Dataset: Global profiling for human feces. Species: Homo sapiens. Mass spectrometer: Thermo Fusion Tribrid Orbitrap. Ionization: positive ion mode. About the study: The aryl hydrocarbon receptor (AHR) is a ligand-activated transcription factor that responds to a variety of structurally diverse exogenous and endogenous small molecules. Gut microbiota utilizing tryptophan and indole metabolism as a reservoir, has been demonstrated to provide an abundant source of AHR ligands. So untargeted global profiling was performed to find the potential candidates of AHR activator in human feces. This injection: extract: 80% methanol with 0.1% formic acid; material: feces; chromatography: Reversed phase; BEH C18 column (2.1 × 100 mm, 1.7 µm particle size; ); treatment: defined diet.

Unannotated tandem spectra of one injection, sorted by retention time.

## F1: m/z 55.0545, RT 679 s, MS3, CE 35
51.0137, 781 | 51.1078, 1000 | 51.3514, 999 | 51.3831, 756

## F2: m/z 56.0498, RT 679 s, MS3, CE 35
50.1479, 979 | 50.6728, 1000

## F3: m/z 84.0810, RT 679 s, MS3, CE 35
69.7379, 1000

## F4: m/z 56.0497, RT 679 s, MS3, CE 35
51.4276, 895 | 53.6110, 1000

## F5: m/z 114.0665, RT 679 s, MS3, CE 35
53.1679, 731 | 59.0882, 725 | 62.6051, 766 | 73.6841, 770 | 74.8766, 795 | 78.8473, 841 | 82.6608, 1000 | 90.1260, 727 | 97.7593, 749 | 107.5396, 723

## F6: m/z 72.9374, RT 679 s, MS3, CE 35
50.7964, 820 | 51.3831, 782 | 52.2298, 707 | 52.3696, 943 | 57.6753, 792 | 59.3713, 684 | 59.7247, 741 | 62.1171, 690 | 67.6884, 738 | 72.9375, 1000

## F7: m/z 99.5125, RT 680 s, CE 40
55.0547, 1000 | 92.9953, 715

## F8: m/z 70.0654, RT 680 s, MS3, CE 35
60.7010, 62 | 70.0654, 1000

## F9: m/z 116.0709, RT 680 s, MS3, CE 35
53.8661, 860 | 60.0823, 1000 | 62.3789, 985 | 64.6072, 876 | 68.3649, 850 | 68.9909, 883 | 73.3567, 916 | 90.4772, 880 | 102.8693, 869 | 108.6207, 847

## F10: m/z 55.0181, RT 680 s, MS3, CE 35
50.0635, 879 | 50.5272, 1000 | 50.9697, 809 | 52.5693, 796

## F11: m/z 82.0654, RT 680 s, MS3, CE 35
50.2824, 955 | 54.4041, 908 | 80.2929, 1000

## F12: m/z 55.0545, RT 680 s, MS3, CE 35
50.1682, 877 | 52.5381, 1000 | 52.6496, 970 | 53.5349, 921

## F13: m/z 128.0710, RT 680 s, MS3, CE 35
54.9072, 959 | 62.1561, 862 | 95.8781, 1000 | 102.2302, 901

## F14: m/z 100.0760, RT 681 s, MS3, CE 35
50.8030, 140 | 56.0500, 401 | 66.9182, 171 | 84.9989, 167 | 96.4974, 158 | 100.0757, 1000

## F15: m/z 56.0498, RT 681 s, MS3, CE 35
50.6680, 629 | 51.0013, 868 | 52.8609, 751 | 53.3096, 630 | 53.7747, 745 | 54.5314, 938 | 56.0497, 1000

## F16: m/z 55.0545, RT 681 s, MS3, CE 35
50.6673, 835 | 50.7120, 854 | 51.8495, 968 | 52.6373, 803 | 52.7733, 1000

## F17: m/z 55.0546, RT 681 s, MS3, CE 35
52.1608, 810 | 52.7665, 1000

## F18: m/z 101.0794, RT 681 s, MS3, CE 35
53.4156, 920 | 91.4266, 1000

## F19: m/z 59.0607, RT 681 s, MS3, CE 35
53.1560, 666 | 54.2141, 737 | 55.1508, 868 | 55.2004, 1000 | 56.4750, 768 | 56.5389, 896

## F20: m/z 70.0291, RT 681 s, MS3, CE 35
50.1265, 524 | 51.0544, 425 | 51.7139, 448 | 54.9937, 595 | 56.5811, 506 | 63.5883, 457 | 66.5166, 559 | 67.3320, 509 | 67.8787, 572 | 70.0289, 1000

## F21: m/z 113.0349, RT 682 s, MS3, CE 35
53.6085, 989 | 54.9806, 1000 | 110.9801, 810 | 113.0312, 941

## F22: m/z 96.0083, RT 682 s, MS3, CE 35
73.5270, 717 | 91.7565, 695 | 96.0089, 1000

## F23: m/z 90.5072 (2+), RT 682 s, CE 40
56.9651, 812 | 57.9351, 725 | 60.0448, 287 | 72.0811, 1000 | 85.5207, 517 | 97.0099, 266 | 97.0289, 268 | 115.9645, 516 | 116.9726, 463 | 133.9754, 248

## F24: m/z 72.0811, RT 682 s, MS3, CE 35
50.4832, 921 | 50.9644, 1000 | 52.8735, 937 | 65.5364, 832

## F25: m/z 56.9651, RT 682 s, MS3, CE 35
52.4704, 863 | 53.1617, 816 | 53.8719, 1000

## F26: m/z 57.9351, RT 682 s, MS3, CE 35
50.7762, 852 | 50.9976, 867 | 51.7091, 747 | 53.4423, 1000 | 53.4482, 781 | 53.5053, 783 | 53.9849, 909 | 55.6274, 739 | 56.1892, 827

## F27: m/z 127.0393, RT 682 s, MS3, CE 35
60.6805, 86 | 62.3142, 93 | 102.7884, 94 | 105.2062, 78 | 109.0293, 109 | 109.1380, 79 | 127.0390, 1000

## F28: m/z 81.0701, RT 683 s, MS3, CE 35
79.0547, 1000 | 81.0705, 914

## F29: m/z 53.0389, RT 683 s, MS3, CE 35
50.2936, 1000 | 50.5440, 966 | 51.1275, 905 | 51.1894, 891

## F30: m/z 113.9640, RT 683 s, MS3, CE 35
53.4705, 140 | 72.9375, 1000 | 83.9740, 136 | 83.9851, 155

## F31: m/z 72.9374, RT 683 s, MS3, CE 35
66.0314, 373 | 72.9375, 1000

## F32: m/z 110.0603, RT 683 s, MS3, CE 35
51.3730, 458 | 56.6571, 467 | 69.1605, 481 | 74.5857, 490 | 79.2884, 492 | 80.1773, 466 | 87.6345, 540 | 106.0342, 595 | 107.7807, 481 | 110.0605, 1000

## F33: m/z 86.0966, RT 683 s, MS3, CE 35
55.6168, 729 | 62.3094, 743 | 66.7937, 743 | 67.2386, 792 | 70.0073, 750 | 75.7134, 822 | 77.1256, 755 | 77.6627, 875 | 81.5895, 852 | 86.0976, 1000

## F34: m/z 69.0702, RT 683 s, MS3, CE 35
50.0124, 894 | 51.2016, 938 | 51.6846, 867 | 53.3074, 854 | 53.5148, 786 | 58.5519, 1000 | 62.3441, 861 | 63.4421, 934 | 64.3751, 808 | 64.7761, 827

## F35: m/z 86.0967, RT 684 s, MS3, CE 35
74.4177, 149 | 86.0966, 1000

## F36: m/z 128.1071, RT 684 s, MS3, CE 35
50.0645, 950 | 50.8433, 868 | 54.5857, 902 | 56.4738, 915 | 61.8555, 899 | 65.0538, 881 | 89.9351, 882 | 89.9479, 1000 | 96.5637, 885 | 98.8458, 867

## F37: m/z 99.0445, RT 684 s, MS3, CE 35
51.1497, 865 | 54.1404, 836 | 55.2614, 930 | 55.9725, 852 | 56.2587, 1000 | 57.9106, 887 | 67.4566, 941 | 68.3154, 837 | 79.7733, 909 | 81.5714, 854

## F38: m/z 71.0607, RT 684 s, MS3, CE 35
56.0372, 483 | 71.0609, 1000

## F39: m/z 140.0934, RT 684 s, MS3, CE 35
57.3825, 485 | 61.1364, 545 | 71.0605, 823 | 75.9352, 505 | 140.0942, 1000

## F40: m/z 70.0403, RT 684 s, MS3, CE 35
65.8487, 1000

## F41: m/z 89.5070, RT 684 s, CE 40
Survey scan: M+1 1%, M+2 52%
55.9347, 344 | 72.0446, 120 | 72.0811, 262 | 72.9373, 1000

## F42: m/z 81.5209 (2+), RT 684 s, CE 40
53.0389, 117 | 56.9650, 1000 | 58.5048, 378 | 65.0226, 25 | 67.5101, 214 | 70.0128, 53 | 79.0181, 34 | 79.0547, 109

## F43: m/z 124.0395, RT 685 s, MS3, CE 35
78.0342, 231 | 80.0498, 459 | 91.8431, 60 | 93.5857, 58 | 96.0449, 109 | 114.4348, 65 | 124.0396, 1000

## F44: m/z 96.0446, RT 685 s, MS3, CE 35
78.0344, 146 | 96.0445, 1000

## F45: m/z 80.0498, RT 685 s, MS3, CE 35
52.3873, 28 | 53.0387, 185 | 63.6540, 27 | 80.0498, 1000

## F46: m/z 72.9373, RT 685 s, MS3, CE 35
51.1266, 468 | 51.2239, 467 | 53.4051, 465 | 53.4134, 502 | 57.8732, 588 | 64.3567, 498 | 66.9004, 456 | 70.2135, 560 | 70.3038, 506 | 72.9371, 1000

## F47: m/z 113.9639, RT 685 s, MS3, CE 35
65.4167, 676 | 72.9376, 1000 | 76.8497, 702

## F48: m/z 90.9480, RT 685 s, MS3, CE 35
72.9375, 1000 | 79.0270, 521 | 80.9279, 564

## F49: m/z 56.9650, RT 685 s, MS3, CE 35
51.0785, 124 | 52.0754, 149 | 54.4729, 124 | 56.9651, 1000

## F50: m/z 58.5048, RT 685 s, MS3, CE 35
50.6195, 1000 | 54.1860, 679

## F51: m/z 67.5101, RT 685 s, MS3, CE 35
59.7116, 993 | 65.8954, 1000

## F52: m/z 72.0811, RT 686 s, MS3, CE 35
55.0547, 286 | 57.0577, 326 | 70.0659, 159 | 72.0810, 1000

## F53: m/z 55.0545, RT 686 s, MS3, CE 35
52.5671, 1000

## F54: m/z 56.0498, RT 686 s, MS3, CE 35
51.0848, 731 | 56.0496, 1000

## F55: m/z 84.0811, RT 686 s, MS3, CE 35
55.0545, 55 | 56.0497, 441 | 82.0658, 43 | 84.0810, 1000

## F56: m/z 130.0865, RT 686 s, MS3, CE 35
54.3303, 1000

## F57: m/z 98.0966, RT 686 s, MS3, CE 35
58.7564, 270 | 70.0651, 572 | 87.1755, 278 | 98.0970, 1000

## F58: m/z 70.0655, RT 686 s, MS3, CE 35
50.0350, 972 | 59.4188, 907 | 62.5665, 949 | 65.4098, 1000

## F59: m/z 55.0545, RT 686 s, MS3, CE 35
50.2599, 1000 | 50.6679, 932

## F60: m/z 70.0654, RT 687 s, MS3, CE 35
70.0653, 1000

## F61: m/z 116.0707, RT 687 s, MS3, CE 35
107.8016, 911 | 109.4646, 1000

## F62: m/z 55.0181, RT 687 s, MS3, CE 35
50.3092, 750 | 50.4429, 1000 | 51.9922, 792

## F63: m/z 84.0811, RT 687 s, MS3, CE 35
56.0818, 906 | 69.1576, 998 | 75.7066, 1000 | 78.2719, 993

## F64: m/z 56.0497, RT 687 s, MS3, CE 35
50.3271, 944 | 51.8707, 742 | 52.2402, 866 | 53.7263, 1000 | 53.8746, 777

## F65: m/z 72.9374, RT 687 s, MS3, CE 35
59.2775, 609 | 69.7978, 711 | 72.9374, 1000

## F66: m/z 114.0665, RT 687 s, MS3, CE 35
52.9676, 779 | 67.2809, 1000 | 107.9460, 893

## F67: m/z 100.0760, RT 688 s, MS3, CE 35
52.4101, 156 | 55.0546, 205 | 56.0499, 527 | 100.0758, 1000

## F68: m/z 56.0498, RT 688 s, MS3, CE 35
53.6181, 1000

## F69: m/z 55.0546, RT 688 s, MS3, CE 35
50.5705, 888 | 51.4678, 762 | 53.4243, 1000

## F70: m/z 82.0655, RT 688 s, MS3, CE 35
55.0547, 1000 | 60.0912, 516

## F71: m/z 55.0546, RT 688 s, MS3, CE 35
53.0614, 934 | 53.5274, 1000

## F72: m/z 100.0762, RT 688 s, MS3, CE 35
65.6412, 959 | 74.2805, 982 | 77.7159, 989 | 95.6864, 1000

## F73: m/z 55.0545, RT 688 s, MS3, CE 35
50.3866, 804 | 51.4006, 1000 | 51.4926, 811 | 52.2148, 833

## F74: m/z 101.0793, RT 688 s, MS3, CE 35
50.0942, 844 | 50.2909, 886 | 62.4960, 1000 | 63.3497, 850 | 67.1903, 845 | 73.6372, 849 | 79.1674, 857 | 90.6968, 880 | 93.3777, 985 | 98.4942, 915

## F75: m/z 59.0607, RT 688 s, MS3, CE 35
50.4932, 1000 | 51.5587, 956 | 51.7260, 714 | 51.9978, 754 | 52.2394, 825 | 54.7047, 824 | 56.0950, 839

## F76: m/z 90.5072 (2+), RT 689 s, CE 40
56.9651, 902 | 57.9351, 1000 | 60.0446, 224 | 72.0809, 949 | 88.0044, 417 | 98.9617, 277 | 115.9645, 687 | 116.9723, 326 | 178.2738, 240 | 178.2881, 250

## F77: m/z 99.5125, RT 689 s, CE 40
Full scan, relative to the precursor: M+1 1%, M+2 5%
50.1650, 874 | 55.3374, 940 | 61.1372, 999 | 94.4233, 1000

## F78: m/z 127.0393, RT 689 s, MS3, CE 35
79.8358, 87 | 127.0391, 1000

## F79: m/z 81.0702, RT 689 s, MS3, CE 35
53.0389, 1000 | 61.8010, 826 | 62.3027, 960 | 65.2318, 933

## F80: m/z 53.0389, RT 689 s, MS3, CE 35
51.0230, 1000 | 51.3579, 776

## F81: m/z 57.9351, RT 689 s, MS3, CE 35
50.1899, 952 | 51.1672, 793 | 52.4726, 992 | 53.4277, 774 | 53.5284, 875 | 53.5557, 991 | 53.5610, 1000 | 54.9217, 969 | 55.3749, 882

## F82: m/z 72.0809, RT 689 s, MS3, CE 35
51.1557, 900 | 51.4380, 795 | 55.4011, 984 | 55.4218, 867 | 57.1664, 965 | 59.1815, 800 | 67.2613, 718 | 70.2018, 755 | 70.2138, 1000

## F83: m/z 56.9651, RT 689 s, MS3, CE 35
50.3596, 836 | 51.3468, 1000 | 54.1403, 849 | 54.2584, 831

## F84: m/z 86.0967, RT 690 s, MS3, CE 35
83.0430, 870 | 86.0969, 1000

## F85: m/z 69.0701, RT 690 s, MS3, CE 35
52.7401, 899 | 54.9622, 837 | 57.5390, 928 | 58.6421, 858 | 59.5037, 960 | 60.4735, 862 | 60.9824, 976 | 62.0231, 1000 | 62.0295, 853 | 65.6518, 839

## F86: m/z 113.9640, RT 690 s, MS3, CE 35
56.2808, 139 | 56.7946, 123 | 63.4245, 139 | 72.9377, 1000 | 80.5441, 165 | 86.9574, 132

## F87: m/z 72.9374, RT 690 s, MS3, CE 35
55.9348, 443 | 57.0342, 279 | 72.9375, 1000

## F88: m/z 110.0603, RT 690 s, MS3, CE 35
90.8030, 507 | 110.0605, 1000

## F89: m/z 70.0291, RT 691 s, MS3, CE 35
52.6861, 995 | 53.6432, 968 | 58.1535, 1000 | 58.4532, 826 | 59.1582, 858 | 59.2538, 946 | 60.5928, 862 | 61.6731, 880 | 61.8717, 840 | 70.0289, 805

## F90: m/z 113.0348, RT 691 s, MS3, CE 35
53.6661, 768 | 57.4980, 1000 | 67.6296, 856 | 76.8118, 826 | 77.2723, 780 | 77.4708, 785 | 79.0405, 790 | 98.7038, 787 | 107.2461, 841 | 110.5730, 781

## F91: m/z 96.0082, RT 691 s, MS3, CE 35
64.1967, 1000 | 86.6144, 869

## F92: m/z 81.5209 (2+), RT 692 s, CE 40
53.0390, 125 | 56.9651, 1000 | 58.5049, 497 | 67.5102, 240 | 70.0126, 34 | 75.2457, 27 | 79.0182, 36 | 79.0544, 115 | 113.8024, 30 | 119.8217, 32

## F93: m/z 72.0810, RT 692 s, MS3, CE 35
55.0546, 373 | 56.0495, 192 | 57.0577, 397 | 70.0654, 210 | 72.0809, 1000

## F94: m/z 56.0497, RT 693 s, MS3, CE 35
54.0049, 1000

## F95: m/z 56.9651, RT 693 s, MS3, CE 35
56.9650, 1000

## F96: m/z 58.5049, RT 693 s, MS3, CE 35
52.1112, 567 | 53.6101, 536 | 55.8092, 593 | 56.9651, 1000

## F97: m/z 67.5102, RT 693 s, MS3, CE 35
50.0383, 865 | 52.4377, 829 | 53.7106, 832 | 56.6112, 1000 | 56.8611, 941 | 60.2903, 827 | 62.2222, 932 | 62.7710, 855 | 62.9005, 896 | 64.7115, 952

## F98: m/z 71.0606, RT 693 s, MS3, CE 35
55.0293, 560 | 63.7057, 395 | 71.0608, 1000

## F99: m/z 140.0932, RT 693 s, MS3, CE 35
51.0627, 504 | 56.1856, 474 | 71.0605, 681 | 140.0929, 1000

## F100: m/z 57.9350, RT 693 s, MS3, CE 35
52.5684, 916 | 53.2142, 953 | 54.8254, 864 | 55.2224, 1000

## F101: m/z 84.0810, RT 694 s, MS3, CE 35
55.0550, 50 | 56.0498, 499 | 61.2865, 32 | 82.0652, 58 | 84.0810, 1000

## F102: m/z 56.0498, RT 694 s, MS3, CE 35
50.2610, 899 | 51.2059, 916 | 52.4426, 855 | 52.4614, 909 | 53.3973, 947 | 53.6361, 1000

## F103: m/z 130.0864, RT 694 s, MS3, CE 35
84.4038, 1000

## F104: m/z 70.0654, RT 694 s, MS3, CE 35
53.0388, 67 | 68.4347, 86 | 70.0653, 1000

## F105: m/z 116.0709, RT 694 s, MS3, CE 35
57.5444, 781 | 68.3097, 1000 | 82.6337, 862

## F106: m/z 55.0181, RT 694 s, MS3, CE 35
50.6123, 725 | 51.7511, 1000

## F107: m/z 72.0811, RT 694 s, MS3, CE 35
56.8744, 681 | 72.0810, 1000

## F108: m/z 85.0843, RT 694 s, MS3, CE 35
58.9298, 687 | 85.0844, 1000

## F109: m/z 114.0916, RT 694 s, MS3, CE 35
55.1568, 843 | 55.5802, 846 | 60.1444, 869 | 72.0246, 837 | 78.5860, 854 | 83.7077, 877 | 89.8703, 934 | 102.8253, 989 | 103.8448, 927 | 108.0974, 1000

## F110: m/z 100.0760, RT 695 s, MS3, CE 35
56.0498, 339 | 56.4432, 126 | 94.1973, 148 | 100.0758, 1000

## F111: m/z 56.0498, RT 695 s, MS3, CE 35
56.0500, 1000

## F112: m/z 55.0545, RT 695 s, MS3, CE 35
51.1797, 971 | 52.6724, 878 | 52.7041, 1000

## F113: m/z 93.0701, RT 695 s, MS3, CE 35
69.6943, 1000

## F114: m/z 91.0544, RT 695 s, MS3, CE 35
65.0387, 812 | 91.0547, 1000

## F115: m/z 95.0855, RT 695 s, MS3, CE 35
77.9520, 1000

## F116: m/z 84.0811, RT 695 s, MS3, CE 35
51.3408, 821 | 71.8020, 1000 | 80.5105, 960

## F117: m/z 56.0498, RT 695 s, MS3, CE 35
50.6354, 767 | 51.2295, 783 | 52.5932, 943 | 53.7903, 903 | 53.8075, 1000 | 54.2723, 880

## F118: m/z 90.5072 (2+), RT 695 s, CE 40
56.9650, 840 | 57.9352, 768 | 72.0809, 1000 | 85.5207, 379 | 97.0098, 409 | 115.9647, 748 | 116.9723, 565 | 133.9752, 221 | 178.2749, 259
